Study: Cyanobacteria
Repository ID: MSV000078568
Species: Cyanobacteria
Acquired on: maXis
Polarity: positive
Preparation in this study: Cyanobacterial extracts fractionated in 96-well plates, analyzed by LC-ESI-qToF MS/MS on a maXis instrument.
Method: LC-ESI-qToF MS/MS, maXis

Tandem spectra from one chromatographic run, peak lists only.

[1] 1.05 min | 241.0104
# Mass,Abundance
162.972,100
180.983,35
164.969,12
180.939,8
182.980,7
199.003,7
202.984,7
163.073,6
174.033,6
155.085,6
178.967,6
162.909,6
239.077,6
177.155,6
220.947,6
223.058,5
122.051,5

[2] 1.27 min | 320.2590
# Mass,Abundance
162.973,100
240.984,68
180.981,26
163.978,10
182.003,10
183.117,9
188.136,9
55.977,9
240.942,9
258.089,8
116.966,7
301.208,7
94.877,7
258.956,7
199.000,7
235.090,7
162.835,6
241.988,5

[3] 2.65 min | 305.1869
# Mass,Abundance
193.080,100
207.156,74
151.008,71
199.048,70
201.162,70
106.979,68
200.023,63
286.913,63
274.012,61
243.982,59
252.973,59
282.026,59
150.817,57
236.974,57
99.043,55
244.144,54
287.095,54
195.178,53
245.895,53
165.078,51
205.123,51
133.099,50
164.917,50
263.139,50
280.017,50
285.045,50
99.090,49
222.874,49

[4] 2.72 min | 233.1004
# Mass,Abundance
137.094,100
180.092,80
165.035,76
148.071,71
192.112,67
120.092,64
170.045,62
217.054,59
97.992,58
190.112,57
231.103,57
104.998,56
211.982,56
230.926,56
154.029,53
161.096,53
163.029,53
179.111,52
154.046,51
195.078,51
146.003,50
158.116,50
161.002,50
167.102,50
177.066,49
202.089,49
211.090,49
115.072,48

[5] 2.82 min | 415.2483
# Mass,Abundance
219.097,100
237.110,15
220.098,13
185.113,10
213.058,10
385.094,10
128.064,10
337.133,9
398.154,9
153.033,9
384.200,9
211.024,8
155.100,8
189.019,8
335.159,8
137.113,8
163.128,8
366.157,8
394.188,8
324.110,8
381.109,8
149.017,8
290.108,8
383.175,8
291.054,7
338.118,7
166.996,7
185.080,7

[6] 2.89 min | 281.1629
# Mass,Abundance
205.129,100
279.118,49
235.053,43
237.029,43
201.046,42
175.048,40
228.089,40
104.056,39
247.114,39
165.055,38
171.116,38
179.020,38
99.045,37
213.131,37
221.077,36
223.119,35
240.143,35
264.167,35
273.065,35
219.105,34
238.109,34
243.032,34
253.103,34
249.048,33
191.963,33
248.135,33
262.152,33
97.062,32

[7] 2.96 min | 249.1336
# Mass,Abundance
247.130,100
213.070,84
229.128,77
144.037,75
247.091,75
168.928,73
210.030,73
220.091,73
169.067,72
132.041,71
164.044,71
229.064,71
157.047,69
158.061,69
173.121,69
197.093,69
95.047,67
153.055,67
161.101,67
195.075,67
192.054,65
226.055,65
231.125,64
107.088,63
131.080,63
167.037,63
203.063,63
111.079,61

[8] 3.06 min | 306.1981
# Mass,Abundance
109.100,100
122.111,86
163.072,81
109.062,76
122.072,62
97.037,57
165.052,50
91.058,50
247.132,50
300.683,49
82.097,48
127.006,48
164.115,48
176.981,47
113.061,44
188.043,44
93.071,43
221.148,43
161.095,42
187.114,42
187.141,42
290.187,42
121.099,41
266.147,41
136.091,41
183.117,41
195.030,41
195.107,41

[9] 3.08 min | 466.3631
# Mass,Abundance
412.284,100
430.293,65
413.285,62
337.255,32
431.297,23
185.132,18
145.099,17
157.100,16
158.077,15
448.308,15
338.257,15
432.295,14
319.242,13
390.164,12
238.161,12
144.095,11
176.983,11
331.159,11
319.166,10
353.099,10
169.101,10
212.144,10
172.119,10
200.149,10
281.228,9
241.069,9
386.983,9
261.102,9

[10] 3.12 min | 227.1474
# Mass,Abundance
165.127,100
139.112,67
133.101,62
207.136,62
142.950,56
225.148,51
193.104,49
113.047,46
97.990,45
201.024,43
148.047,42
162.054,42
175.151,40
208.102,40
221.089,40
151.074,40
189.073,40
199.084,39
175.069,38
215.085,38
139.082,37
156.977,37
152.988,36
167.037,36
170.024,36
195.100,34
134.993,34
212.130,34

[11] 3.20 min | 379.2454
# Mass,Abundance
377.212,100
377.159,56
355.096,49
260.113,42
350.148,42
252.091,42
203.110,41
149.061,38
197.009,37
283.210,37
160.054,37
195.120,37
274.131,37
351.269,37
110.974,36
219.096,36
270.113,36
233.120,35
171.123,34
197.087,34
317.164,34
323.232,34
153.067,34
193.090,34
206.118,34
296.077,34
318.175,34
353.174,34

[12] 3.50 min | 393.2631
# Mass,Abundance
317.171,100
299.161,53
318.171,23
391.207,22
156.985,12
300.166,11
161.005,11
173.097,11
229.067,10
325.236,10
208.091,9
204.120,9
107.049,9
221.077,9
254.790,9
301.962,8
372.210,8
323.064,8
335.195,8
171.112,8
177.087,8
242.146,8
333.141,8
143.091,8
207.127,8
219.143,8
233.105,8
257.054,8

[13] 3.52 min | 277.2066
# Mass,Abundance
236.171,100
235.170,70
211.139,41
161.094,40
105.068,38
119.083,35
221.113,35
179.104,34
177.088,33
159.117,32
131.087,31
275.163,29
202.058,28
189.095,27
180.025,26
212.948,26
146.005,25
155.090,25
230.158,25
132.086,25
111.039,24
138.060,24
199.005,24
142.131,24
147.029,24
174.057,24
168.089,23
187.157,23

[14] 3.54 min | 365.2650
# Mass,Abundance
363.212,100
331.192,70
207.094,54
363.180,51
125.055,39
255.175,39
287.210,38
286.324,37
131.098,35
133.100,35
213.128,33
196.961,32
119.088,31
180.116,31
185.097,31
206.993,30
115.113,30
220.101,29
143.082,29
235.173,29
362.223,29
299.212,27
145.097,27
177.089,27
267.167,27
152.116,26
259.170,26
287.116,26

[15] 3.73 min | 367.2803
# Mass,Abundance
365.135,100
365.228,98
365.201,82
171.085,61
119.091,58
327.170,57
136.082,56
137.094,55
289.139,53
273.180,51
125.098,51
225.147,51
289.193,51
105.065,50
199.023,50
255.156,50
145.126,49
194.084,48
274.154,48
325.082,47
154.944,46
315.190,46
326.670,46
181.119,45
210.871,45
263.159,45
287.115,44
233.078,43

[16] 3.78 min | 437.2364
# Mass,Abundance
435.274,100
435.227,96
360.128,67
343.185,63
237.112,61
236.145,57
342.691,55
72.039,54
394.687,54
355.193,51
165.134,48
171.071,48
252.094,48
365.149,48
237.069,47
309.086,45
359.210,45
434.253,45
131.077,44
358.837,44
395.238,44
417.792,44
420.274,44
211.093,43
233.144,43
239.142,43
359.388,43
403.997,43

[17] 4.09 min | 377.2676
# Mass,Abundance
375.211,100
297.180,68
195.119,58
249.143,56
323.045,49
373.193,49
275.159,44
264.059,41
149.097,40
117.072,39
246.132,39
155.111,38
212.123,37
265.144,37
174.919,36
179.110,36
264.927,36
333.204,36
156.075,35
187.111,35
326.675,35
107.903,35
170.104,35
234.133,35
340.693,34
129.070,33
174.133,33
184.082,33

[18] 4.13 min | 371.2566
# Mass,Abundance
293.172,100
369.200,94
292.226,92
369.262,83
191.098,82
107.051,76
175.149,75
295.187,62
369.370,62
274.203,61
294.176,60
206.149,59
159.121,56
268.926,54
275.201,54
340.844,54
252.969,53
292.158,53
296.182,53
224.034,52
232.926,52
273.120,52
91.058,50
257.197,50
266.143,50
160.979,48
107.084,47
166.115,47

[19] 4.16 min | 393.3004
# Mass,Abundance
314.206,100
294.930,59
97.066,39
149.021,36
213.093,36
361.208,35
362.233,35
168.088,32
206.117,32
313.143,32
315.239,32
358.102,32
284.038,32
344.226,32
283.150,31
177.063,30
142.069,30
149.058,30
309.127,30
190.139,29
229.015,29
275.097,29
313.094,29
390.215,29
123.082,28
165.098,28
292.094,28
357.206,28

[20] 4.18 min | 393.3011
# Mass,Abundance
314.209,100
391.207,51
315.208,50
323.176,29
155.122,24
385.187,24
207.096,23
213.223,22
377.214,22
128.084,22
168.951,21
207.147,21
215.032,21
256.100,21
354.210,21
358.237,21
154.964,21
147.111,20
279.092,20
133.104,20
237.937,20
345.226,20
306.188,19
156.140,18
157.074,18
275.153,18
289.095,18
391.255,18

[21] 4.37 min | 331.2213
# Mass,Abundance
149.059,100
150.064,64
289.179,23
221.165,20
266.318,19
82.035,18
156.088,18
150.883,17
186.039,17
173.073,17
273.087,17
317.114,17
322.155,17
106.034,16
151.060,16
232.242,16
249.114,16
312.140,16
119.047,16
153.140,16
296.878,16
199.027,15
311.205,15
210.134,15
260.132,15
261.179,15
103.023,14
135.961,14

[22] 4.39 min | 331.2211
# Mass,Abundance
149.059,100
203.071,73
311.207,39
163.074,37
116.095,31
171.795,30
233.117,30
285.149,30
92.062,30
199.084,30
329.177,30
134.940,29
317.231,28
317.876,28
251.199,28
255.069,28
237.032,27
176.184,26
233.087,26
252.166,26
122.097,25
142.083,25
329.087,25
217.112,25
276.151,25
312.165,25
201.128,24
205.019,24

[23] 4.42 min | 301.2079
# Mass,Abundance
162.971,100
261.082,83
262.091,83
243.145,70
143.081,64
153.049,61
242.099,61
225.119,60
133.100,58
219.131,58
233.078,58
275.133,58
179.964,57
241.199,57
252.062,57
161.052,55
279.012,55
207.064,54
232.112,54
163.011,53
197.126,52
143.107,51
258.258,51
209.048,49
219.166,49
284.185,49
239.902,48
263.003,48

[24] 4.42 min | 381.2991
# Mass,Abundance
379.242,100
301.176,94
133.097,72
187.124,70
267.066,66
253.104,65
304.123,65
303.138,63
129.066,58
186.135,58
265.102,58
277.141,58
305.148,58
320.176,55
300.197,52
348.050,52
221.127,51
254.097,50
323.171,50
341.204,50
211.035,49
242.130,48
218.201,47
299.163,47
121.059,45
333.170,45
340.087,45
223.097,43

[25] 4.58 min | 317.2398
# Mass,Abundance
299.194,100
315.215,100
135.083,78
300.201,74
169.122,60
267.085,57
101.975,54
243.050,51
149.060,48
226.213,47
173.136,46
162.973,44
276.161,43
97.064,42
205.098,42
275.041,42
180.985,41
199.073,40
285.186,39
231.140,38
301.104,37
295.128,36
281.255,35
283.200,35
105.032,34
157.099,34
161.062,34
162.901,34

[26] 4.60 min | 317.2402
# Mass,Abundance
299.196,100
315.227,94
300.201,25
275.198,23
105.030,23
266.221,22
296.717,20
208.048,20
125.095,18
268.258,18
159.121,18
265.191,17
149.059,17
224.153,17
87.015,15
212.147,15
148.051,15
180.985,15
271.170,15
307.161,15
137.054,14
179.030,14
256.030,14
315.094,14
156.135,14
294.985,14
133.099,14
137.138,14

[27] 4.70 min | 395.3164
# Mass,Abundance
317.207,100
318.211,28
107.084,20
333.173,17
319.215,13
332.813,13
349.173,10
117.070,10
148.109,10
178.132,10
356.706,10
357.654,10
384.177,9
315.183,9
156.043,9
242.096,9
251.144,9
317.948,9
360.256,9
331.187,9
346.708,9
393.216,9
105.071,8
316.162,8
321.043,8
327.879,8
332.239,8
348.184,8

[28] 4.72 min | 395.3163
# Mass,Abundance
317.206,100
393.217,32
318.204,22
393.260,20
306.924,12
339.180,12
351.217,11
109.102,11
201.094,11
325.749,11
299.205,11
320.216,11
343.672,11
127.165,11
323.189,11
149.075,10
231.125,10
315.218,10
233.114,10
273.196,10
343.130,10
349.176,10
358.238,10
220.976,10
315.178,10
335.173,10
195.122,9
301.174,9

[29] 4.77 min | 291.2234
# Mass,Abundance
249.183,100
160.133,13
234.148,10
233.154,10
177.090,9
250.187,9
193.201,7
215.938,7
222.088,7
190.071,7
213.085,7
259.166,7
192.151,6
231.207,6
159.115,6
234.094,6
151.116,6
185.113,6
203.104,6
235.140,6
239.071,6
149.061,6
253.030,6
221.122,6
217.160,5
131.087,5
141.067,5
201.015,5

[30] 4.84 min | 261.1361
# Mass,Abundance
259.281,100
259.125,68
179.964,65
219.097,62
237.038,52
201.131,51
196.967,46
147.986,44
229.103,44
259.193,42
259.241,41
123.113,40
162.967,40
229.962,40
156.078,39
235.057,39
236.944,38
124.007,37
139.072,37
176.008,37
199.146,33
201.041,33
133.097,31
204.100,31
213.965,31
173.129,30
175.067,30
199.046,30

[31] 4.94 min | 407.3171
# Mass,Abundance
152.103,100
358.235,81
237.115,78
347.925,77
405.227,77
318.136,75
332.131,70
236.057,69
207.159,67
254.111,67
257.150,67
327.249,67
388.861,67
134.095,66
360.237,66
336.238,64
404.241,64
211.062,63
206.149,62
218.049,60
307.140,60
340.206,60
340.415,60
393.715,60
321.214,59
303.156,58
213.018,56
262.120,56

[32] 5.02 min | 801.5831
# Mass,Abundance
412.244,100
413.251,31
408.279,17
407.279,14
494.232,8
415.226,7
135.116,7
358.999,7
417.260,7
469.201,7
494.267,6
600.318,6
243.138,6
317.870,6
323.884,6
755.448,6
205.122,6
488.255,6
641.376,6
437.235,6
513.286,6
610.208,6
758.382,6
798.761,6
386.893,6
414.258,6
561.268,6
745.367,6

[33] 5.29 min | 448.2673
# Mass,Abundance
250.177,100
221.034,66
223.032,20
251.178,20
222.033,13
125.988,9
270.155,8
143.086,8
217.103,8
157.087,7
223.079,7
330.099,7
160.059,7
100.073,7
300.187,7
383.263,7
296.176,6
335.188,6
387.065,6
246.132,6
248.031,6
335.220,6
368.167,6
317.182,6
372.890,6
392.231,6
245.075,6
252.236,6

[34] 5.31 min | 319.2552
# Mass,Abundance
301.213,100
242.279,45
317.208,40
299.199,34
164.077,23
281.199,21
156.093,20
99.080,20
109.031,19
226.138,19
275.901,19
317.256,19
169.094,18
161.096,18
239.187,18
171.110,17
289.224,17
97.063,17
222.185,17
124.984,17
133.099,17
303.224,17
107.965,16
119.082,16
125.100,16
199.126,16
206.158,16
183.107,16

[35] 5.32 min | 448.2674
# Mass,Abundance
250.177,100
221.031,34
251.183,24
223.030,19
222.036,18
190.022,13
365.157,11
232.079,11
408.694,11
373.213,11
377.273,11
225.030,11
125.055,10
373.263,10
404.989,10
123.923,10
379.181,9
169.099,9
412.016,9
446.181,9
171.103,9
287.240,9
133.085,9
335.202,9
163.077,8
224.043,8
365.937,8
405.145,8

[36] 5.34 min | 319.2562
# Mass,Abundance
301.211,100
242.285,28
317.203,22
302.221,21
129.066,20
243.284,18
299.199,15
121.071,15
151.074,15
215.146,14
147.089,14
278.139,13
163.118,13
220.143,12
145.099,12
298.139,12
245.153,12
192.115,11
121.099,11
276.181,11
298.981,11
128.983,11
218.093,11
278.990,11
185.102,11
229.117,11
151.114,10
281.186,10

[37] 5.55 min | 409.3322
# Mass,Abundance
372.253,100
373.252,44
281.131,35
378.217,33
407.274,33
191.071,26
255.073,24
371.165,24
377.161,24
141.058,22
289.105,22
248.031,22
225.115,21
279.162,21
182.052,21
309.922,21
375.659,21
377.690,20
394.275,20
162.092,20
407.199,20
133.060,19
378.073,19
392.290,19
343.111,19
109.099,18
164.077,18
180.057,18

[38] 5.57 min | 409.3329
# Mass,Abundance
281.134,100
372.252,76
407.244,49
371.158,40
407.285,37
381.051,35
243.110,34
340.227,33
324.125,31
138.925,31
369.176,30
91.053,29
239.096,29
129.091,28
286.125,28
373.254,28
137.108,28
375.204,28
350.192,27
161.136,27
229.172,26
129.157,25
142.979,25
165.165,25
198.064,25
255.213,25
273.081,25
367.194,24

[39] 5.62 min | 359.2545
# Mass,Abundance
117.070,100
129.123,100
275.204,93
283.202,91
159.136,90
293.215,87
357.197,80
155.103,76
151.039,63
317.214,62
113.099,61
320.212,60
250.085,59
240.109,57
183.036,54
277.071,54
146.985,53
196.141,53
309.670,53
155.038,52
259.058,52
282.190,52
93.999,51
263.149,51
282.905,51
148.890,49
151.118,49
155.083,49

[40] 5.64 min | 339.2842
# Mass,Abundance
319.223,100
301.215,29
273.220,26
319.960,26
320.231,24
233.155,23
247.120,22
107.090,21
337.100,21
182.162,19
135.119,19
188.027,19
183.063,17
311.154,17
177.132,17
251.158,17
185.123,17
292.948,16
142.097,16
199.134,16
227.107,16
252.167,16
121.099,16
279.232,15
298.197,15
275.196,15
284.211,15
128.114,14

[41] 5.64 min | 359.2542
# Mass,Abundance
357.203,100
151.034,69
226.157,48
249.079,47
129.130,45
175.072,44
151.113,40
318.150,40
330.269,39
212.022,39
288.929,38
119.108,37
155.105,37
261.107,36
283.100,36
329.141,36
251.182,35
329.210,35
204.071,34
103.049,33
171.030,33
253.153,33
281.762,33
205.053,33
221.042,33
281.188,33
294.074,33
303.232,33

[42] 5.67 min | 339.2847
# Mass,Abundance
319.224,100
337.107,39
218.093,19
212.916,18
145.069,18
310.190,16
131.086,14
244.098,14
262.116,14
263.107,14
123.080,14
305.211,14
320.222,14
259.174,13
275.200,13
291.229,13
139.822,12
172.117,12
202.032,12
245.190,12
112.994,12
137.127,12
237.176,12
322.244,12
325.214,12
337.242,12
261.141,11
269.129,11

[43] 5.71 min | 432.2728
# Mass,Abundance
432.229,100

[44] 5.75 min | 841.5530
# Mass,Abundance
432.228,100
434.225,35
433.231,22
435.228,7

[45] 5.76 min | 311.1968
# Mass,Abundance
309.204,100
253.194,93
200.860,85
185.029,82
288.121,82
191.038,80
207.101,80
170.003,79
257.127,75
265.202,75
155.085,70
281.161,70
230.895,69
271.265,69
280.900,67
135.123,64
209.077,64
213.052,64
235.008,64
275.199,64
178.993,62
248.900,62
167.011,61
282.875,61
161.100,59
206.898,59
291.230,59
309.169,59

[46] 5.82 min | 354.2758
# Mass,Abundance
159.091,100
132.079,77
130.062,68
314.158,55
107.051,52
218.781,52
238.136,51
335.206,49
108.089,47
191.052,47
177.163,45
207.094,45
233.157,45
332.257,45
252.960,44
265.250,44
306.209,43
333.170,43
143.119,42
278.172,42
351.183,42
206.097,41
299.136,41
319.198,41
186.072,40
339.215,40
155.078,39
160.095,39

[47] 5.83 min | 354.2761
# Mass,Abundance
159.092,100
339.283,47
337.231,36
301.222,32
329.109,31
318.225,30
161.017,27
195.178,27
160.077,26
248.110,26
288.932,26
142.067,24
171.123,24
213.189,24
333.186,24
285.183,23
120.065,23
274.181,23
283.261,23
83.034,22
130.077,22
195.206,22
233.148,22
59.045,22
174.010,22
173.129,21
249.183,21
268.206,21

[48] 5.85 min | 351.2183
# Mass,Abundance
349.186,100
159.090,94
349.139,72
349.322,72
320.234,62
196.867,60
163.079,59
221.092,57
269.103,57
333.166,57
222.114,55
169.101,54
310.669,51
270.188,49
336.285,48
122.067,46
158.069,46
269.146,45
283.091,45
142.079,44
273.927,44
349.239,44
160.087,43
310.178,43
291.231,38

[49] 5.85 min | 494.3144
# Mass,Abundance
365.135,100
142.069,86
492.270,77
232.128,69
425.197,69
293.150,64
129.071,62
471.199,62
461.272,57
329.106,56
461.131,55
288.926,53
257.143,51
351.186,51
460.265,51
474.206,51
221.051,50
246.120,47
391.117,47
433.183,47
200.243,45
288.128,45
326.109,45
347.134,45
348.106,44
357.229,44
143.081,43
180.082,43

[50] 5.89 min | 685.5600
# Mass,Abundance
354.240,100
355.246,38
366.142,18
359.214,16
365.133,16
339.191,15
365.170,15
333.170,15
333.031,12
165.129,9
205.042,9
252.929,9
340.197,9
371.194,9
352.894,9
416.233,9
375.158,8
405.250,8
395.225,8
402.199,8
533.340,8
358.204,8
151.148,8
393.186,8
241.116,7
393.229,7
504.040,7
534.977,7

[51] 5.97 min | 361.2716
# Mass,Abundance
163.073,100
164.076,24
263.160,24
243.162,21
328.203,20
315.196,19
136.076,19
349.172,19
241.050,17
288.016,17
331.246,17
344.310,17
357.205,17
105.035,16
359.134,16
149.029,16
146.956,15
359.032,15
226.963,15
165.027,14
281.071,14
277.071,14
354.053,14
224.919,13
286.303,13
207.064,13
323.128,13
338.167,13
